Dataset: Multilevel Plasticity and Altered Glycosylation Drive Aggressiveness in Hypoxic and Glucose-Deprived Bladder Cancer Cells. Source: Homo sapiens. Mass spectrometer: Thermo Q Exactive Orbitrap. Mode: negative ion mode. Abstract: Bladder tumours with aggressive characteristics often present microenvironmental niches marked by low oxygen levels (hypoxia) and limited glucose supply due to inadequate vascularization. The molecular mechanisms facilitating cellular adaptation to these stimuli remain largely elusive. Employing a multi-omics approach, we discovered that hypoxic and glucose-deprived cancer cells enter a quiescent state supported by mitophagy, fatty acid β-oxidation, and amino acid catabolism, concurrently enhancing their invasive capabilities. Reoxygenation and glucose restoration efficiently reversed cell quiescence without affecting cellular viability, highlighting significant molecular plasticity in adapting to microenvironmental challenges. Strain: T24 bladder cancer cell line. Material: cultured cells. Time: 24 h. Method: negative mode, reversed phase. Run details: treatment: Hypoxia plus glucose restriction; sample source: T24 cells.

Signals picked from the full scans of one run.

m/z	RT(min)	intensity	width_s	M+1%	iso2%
289.887	2.30	8.1e4	55	-	-
256.894	2.30	7.2e4	25	-	-
174.963	2.30	6.8e4	29	-	-
321.873	2.30	5.8e4	9	-	-
444.779	2.30	5.7e4	20	-	-
103.039	2.32	1.6e5	17	-	-
154.947	2.32	7.7e4	28	-	-
257.955	2.32	7.6e4	12	-	-
292.842	2.32	7.0e4	21	-	-
334.843	2.32	6.9e4	34	-	-
289.939	2.32	6.7e4	17	-	-
134.914	2.32	6.5e4	31	-	-
289.073	2.34	3.9e5	7	-	-
211.908	2.34	9.9e4	85	-	-
162.982	2.34	7.4e4	21	-	-
194.990	2.37	1.3e5	119	-	-
138.860	2.37	6.2e4	14	-	-
369.873	2.37	6.0e4	10	-	-
161.933	2.37	5.5e4	12	-	-
115.076	2.37	5.3e4	13	-	-
145.086	2.39	2.2e5	13	-	-
137.024	2.39	1.9e5	21	-	-
324.847	2.39	1.6e5	221	-	-
243.034	2.41	1.0e5	12	-	-
124.885	2.41	7.4e4	71	-	-
341.848	2.41	6.9e4	10	-	-
218.931	2.41	6.3e4	11	-	-
309.869	2.41	6.1e4	16	-	-
203.093	2.43	2.3e5	7	-	-
122.032	2.43	9.4e4	64	-	-
96.964	2.43	8.1e4	5	-	-
317.881	2.43	7.0e4	30	-	-
207.976	2.43	6.3e4	7	-	-
214.965	2.43	6.3e4	28	-	-
239.060	2.45	3.2e5	8	-	-
178.051	2.45	1.2e5	7	-	-
360.842	2.45	6.3e4	8	-	-
80.974	2.45	5.7e4	12	-	-
193.911	2.47	6.0e4	12	-	-
90.027	2.50	8.1e4	54	-	-
143.071	2.52	3.9e5	41	-	-
178.968	2.52	1.4e5	38	-	-
174.948	2.52	1.1e5	76	-	-
157.050	2.52	9.0e4	18	-	-
214.869	2.52	8.1e4	24	-	-
210.950	2.54	5.8e5	231	-	-
247.119	2.54	2.0e5	5	-	-
236.044	2.54	1.1e5	5	-	-
174.967	2.54	9.2e4	24	-	-
318.908	2.54	6.8e4	13	-	-
299.825	2.54	6.6e4	9	-	-
139.977	2.54	6.0e4	18	-	-
84.990	2.56	1.8e5	25	-	-
326.853	2.56	1.1e5	201	-	-
334.865	2.56	7.7e4	34	-	-
150.920	2.56	7.4e4	11	-	-
233.880	2.56	5.7e4	12	-	-
185.082	2.58	2.2e5	14	-	-
214.891	2.58	1.4e5	17	-	-
174.964	2.58	1.0e5	20	-	-
215.093	2.58	7.5e4	33	-	-
257.955	2.58	7.4e4	14	-	-
140.071	2.58	7.1e4	13	-	-
187.869	2.58	6.5e4	7	-	-
166.051	2.58	5.7e4	10	-	-
159.982	2.58	5.6e4	13	-	-
354.977	2.61	3.4e5	7	-	-
343.026	2.61	2.6e5	7	-	-
339.005	2.61	2.2e5	7	-	-
213.964	2.61	2.1e5	7	-	-
361.939	2.61	1.8e5	7	-	-
315.032	2.61	1.6e5	7	-	-
277.034	2.61	1.3e5	7	-	-
178.989	2.61	1.1e5	28	-	-
225.081	2.61	6.8e4	5	-	-
174.950	2.61	6.1e4	8	-	-
332.862	2.61	5.9e4	13	-	-
205.108	2.63	8.0e4	9	-	-
137.035	2.63	6.3e4	28	-	-
444.780	2.63	5.8e4	12	-	-
106.992	2.65	3.4e5	201	-	-
226.981	2.65	9.7e4	95	-	-
246.927	2.65	6.8e4	37	-	-
99.008	2.65	6.2e4	30	-	-
187.792	2.65	5.8e4	9	-	-
253.076	2.67	2.6e5	9	-	-
172.098	2.67	1.6e5	5	-	-
174.963	2.67	7.8e4	9	-	-
115.076	2.69	8.8e4	74	-	-
207.976	2.69	6.9e4	29	-	-
156.030	2.69	6.3e4	9	-	-
273.008	2.72	4.8e5	5	-	-
257.035	2.72	2.4e5	5	-	-
199.098	2.72	1.1e5	31	-	-
96.964	2.72	9.5e4	22	-	-
111.008	2.72	9.3e4	7	-	-
230.997	2.72	7.6e4	10	-	-
148.942	2.72	6.2e4	33	-	-
378.846	2.72	5.6e4	14	-	-
441.190	2.74	5.1e5	5	-	-
